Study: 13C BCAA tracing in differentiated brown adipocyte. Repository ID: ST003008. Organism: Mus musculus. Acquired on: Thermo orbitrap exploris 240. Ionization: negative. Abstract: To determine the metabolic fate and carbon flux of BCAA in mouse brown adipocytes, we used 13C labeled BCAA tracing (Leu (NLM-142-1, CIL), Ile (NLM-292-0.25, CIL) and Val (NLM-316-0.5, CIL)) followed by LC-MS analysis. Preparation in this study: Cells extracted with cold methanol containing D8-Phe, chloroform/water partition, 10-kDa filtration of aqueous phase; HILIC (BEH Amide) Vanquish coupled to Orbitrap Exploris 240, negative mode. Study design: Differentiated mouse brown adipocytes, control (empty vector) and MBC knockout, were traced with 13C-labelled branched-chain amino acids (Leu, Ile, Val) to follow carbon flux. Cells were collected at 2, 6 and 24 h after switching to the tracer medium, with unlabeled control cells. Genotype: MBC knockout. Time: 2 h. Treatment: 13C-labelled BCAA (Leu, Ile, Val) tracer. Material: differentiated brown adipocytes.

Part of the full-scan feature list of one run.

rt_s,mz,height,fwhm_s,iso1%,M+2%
304,136.892,6.2e4,6,-,-
304,189.058,6.1e4,7,-,-
305,161.009,1.7e5,5,-,-
305,221.085,1.1e5,6,-,-
305,187.042,5.0e5,5,-,-
305,303.097,4.3e5,5,-,-
305,305.094,1.2e5,6,-,-
306,160.062,4.8e5,4,-,-
306,88.040,1.7e5,5,-,-
307,202.072,4.9e5,10,-,-
307,218.095,4.0e5,3,-,-
307,203.074,2.8e5,7,-,-
307,327.141,8.8e4,4,-,-
308,318.029,3.6e5,4,-,-
308,398.167,3.0e5,4,-,-
308,218.112,2.5e5,3,-,-
308,444.204,2.0e5,3,-,-
308,281.107,1.6e5,4,-,-
308,316.081,1.4e5,8,-,-
308,202.090,1.4e5,6,-,-
308,157.123,1.3e5,168,-,-
308,475.170,1.3e5,3,-,-
308,257.081,1.2e5,4,-,-
308,182.989,1.2e5,68,-,-
308,306.131,1.1e5,5,-,-
308,202.092,9.7e4,11,-,-
308,541.199,8.3e4,4,-,-
308,298.030,8.2e4,8,-,-
308,166.015,7.6e4,32,-,-
308,480.166,7.3e4,4,-,-
308,218.088,7.2e4,3,-,-
308,191.020,7.0e4,9,-,-
308,83.025,6.6e4,47,-,-
308,519.205,6.5e4,7,-,-
308,398.083,6.3e4,9,-,-
309,459.196,8.8e5,3,24,-
309,445.200,7.6e5,3,17,-
309,155.002,7.3e5,23,-,-
309,202.072,7.0e5,8,-,-
309,332.097,6.3e5,4,11,-
309,119.035,5.1e5,92,-,-
309,203.086,3.6e5,3,-,-
309,202.087,3.2e5,4,-,-
309,376.092,2.3e5,8,-,-
309,435.198,2.1e5,4,-,-
309,278.059,1.8e5,4,-,-
309,319.055,1.6e5,3,-,-
309,281.089,1.6e5,11,-,-
309,202.068,1.4e5,4,-,-
309,535.182,1.0e5,3,-,-
309,544.174,9.9e4,4,-,-
309,517.154,9.6e4,3,-,-
309,323.081,8.9e4,5,-,-
309,292.036,8.5e4,4,-,-
309,360.115,8.0e4,9,-,-
309,316.072,8.0e4,4,-,-
309,392.068,7.6e4,3,-,-
309,382.097,7.2e4,8,-,-
309,86.000,7.2e4,88,-,-
309,522.179,7.2e4,4,-,-
309,352.048,6.9e4,7,-,-
309,234.976,6.7e4,37,-,-
309,384.076,6.4e4,5,-,-
310,194.046,8.5e4,9,-,-
310,88.004,7.0e4,9,-,-
310,172.122,4.0e5,9,-,-
311,245.043,4.5e5,5,-,-
311,247.040,1.4e5,4,-,-
312,276.062,4.7e5,8,-,-
312,96.970,1.8e5,8,-,-
312,92.928,9.0e4,5,-,-
312,361.039,8.0e4,3,-,-
312,458.096,7.1e4,8,-,-
312,94.925,6.8e4,5,-,-
313,445.200,8.7e5,3,23,-
313,428.177,3.0e5,8,-,-
313,444.203,2.4e5,3,-,-
313,385.072,2.3e5,5,-,-
313,382.109,2.3e5,8,-,-
313,321.081,2.3e5,5,-,-
313,282.097,1.8e5,3,-,-
313,244.100,1.7e5,4,-,-
313,364.124,1.4e5,9,-,-
313,300.094,1.1e5,9,-,-
313,379.067,8.1e4,8,-,-
313,209.067,7.4e4,9,-,-
313,538.157,6.5e4,3,-,-
314,88.040,7.7e5,4,-,-
314,203.074,5.1e5,4,-,-
314,219.101,4.0e5,4,-,-
314,203.087,2.6e5,5,-,-
314,182.032,2.3e5,5,-,-
314,235.182,2.1e5,44,-,-
314,146.082,2.0e5,4,-,-
314,372.177,1.9e5,4,-,-
314,147.947,9.0e4,8,-,-
314,201.071,8.7e4,4,-,-
314,363.141,8.4e4,3,-,-
314,409.129,7.3e4,4,-,-
315,160.062,6.8e5,4,-,-
315,294.097,6.1e5,5,-,-
315,299.229,5.6e5,3,-,-
315,295.204,3.2e5,3,-,-
315,232.095,3.0e5,3,-,-
315,355.212,2.4e5,3,-,-
315,371.190,2.4e5,3,-,-
315,137.105,1.9e5,5,-,-
315,228.084,1.9e5,3,-,-
315,234.084,1.9e5,5,-,-
315,293.176,1.7e5,8,-,-
315,132.868,1.3e5,6,-,-
315,134.101,1.2e5,4,-,-
315,274.143,1.1e5,3,-,-
315,153.067,9.6e4,6,-,-
315,126.056,9.0e4,5,-,-
315,194.066,9.0e4,6,-,-
315,134.092,7.6e4,3,-,-
315,177.041,7.5e4,7,-,-
315,241.047,7.1e4,12,-,-
315,503.103,6.8e4,5,-,-
315,217.107,6.4e4,4,-,-
315,278.119,5.4e5,7,11,11
315,216.088,3.0e5,4,-,-
315,360.122,1.7e5,8,-,-
315,221.085,1.7e5,5,-,-
315,128.035,1.5e5,30,-,-
315,242.078,1.5e5,6,-,-
315,87.020,1.3e5,14,-,-
315,318.104,1.2e5,3,-,-
315,119.017,1.1e5,45,-,-
315,453.194,9.1e4,3,-,-
315,300.114,7.5e4,4,-,-
315,252.086,7.3e4,6,-,-
316,376.100,1.5e5,8,-,-
317,283.079,2.4e5,7,-,-
317,254.075,6.6e4,13,-,-
318,92.034,1.2e5,3,-,-
319,99.006,8.9e4,19,-,-
319,101.981,6.2e4,6,-,-
320,124.984,4.6e5,4,-,-
320,279.058,3.4e5,3,-,-
320,307.112,3.2e5,4,19,-
320,306.077,3.1e5,3,-,-
320,184.032,2.4e5,3,-,-
320,351.102,2.1e5,4,19,-
320,354.074,1.9e5,5,-,-
320,119.947,1.9e5,7,-,-
320,238.083,1.8e5,6,11,-
320,252.039,1.7e5,3,-,-
320,357.048,1.5e5,5,-,-
320,281.055,1.2e5,3,-,-
320,254.036,1.1e5,3,-,-
320,259.094,9.8e4,12,14,-
320,157.013,8.7e4,3,-,-
320,330.030,8.7e4,5,-,-
320,185.013,2.5e5,4,-,-
322,230.047,3.7e5,4,7,-
322,233.021,3.5e5,3,-,-
322,306.033,3.0e5,4,8,-
322,290.056,2.3e5,4,-,-
322,388.036,1.1e5,4,-,-
322,285.094,9.6e4,4,-,-
322,319.077,8.2e4,2,-,-
322,206.002,8.1e4,3,-,-
322,278.001,7.9e4,13,-,-
322,335.121,7.8e4,3,-,-
322,372.058,7.7e4,4,-,-
322,272.125,6.3e4,5,-,-
323,335.067,3.8e5,7,-,-
323,227.067,1.9e5,6,14,-
323,296.099,1.7e5,4,-,-
323,308.048,1.4e5,7,-,-
323,344.032,6.6e4,4,-,-
324,182.032,2.8e5,6,-,-
324,146.046,2.2e5,4,-,-
324,369.068,1.6e5,4,-,-
324,487.213,8.4e4,3,-,-
324,391.050,7.9e4,5,-,-
324,324.051,7.7e4,6,-,-
324,279.106,6.3e4,3,-,-
325,396.087,7.9e5,4,16,-
325,355.073,6.3e5,5,16,-
325,431.059,2.1e5,5,22,-
325,667.191,1.8e5,3,36,-
325,202.074,1.6e5,5,-,-
325,418.069,1.3e5,5,21,-
325,92.034,1.3e5,4,-,-
325,437.076,1.2e5,4,18,-
325,415.082,1.2e5,5,24,15
325,211.001,9.1e4,4,-,-
325,689.174,7.4e4,3,-,-
325,247.014,6.3e4,5,-,-
325,88.004,1.5e5,25,-,-
325,513.063,9.3e4,4,-,-
325,371.047,8.8e4,4,-,-
325,453.050,6.4e4,4,-,-
328,299.006,2.8e5,10,-,-
328,174.992,2.0e5,21,-,-
328,283.029,1.8e5,10,11,-
328,102.020,1.4e5,8,-,-
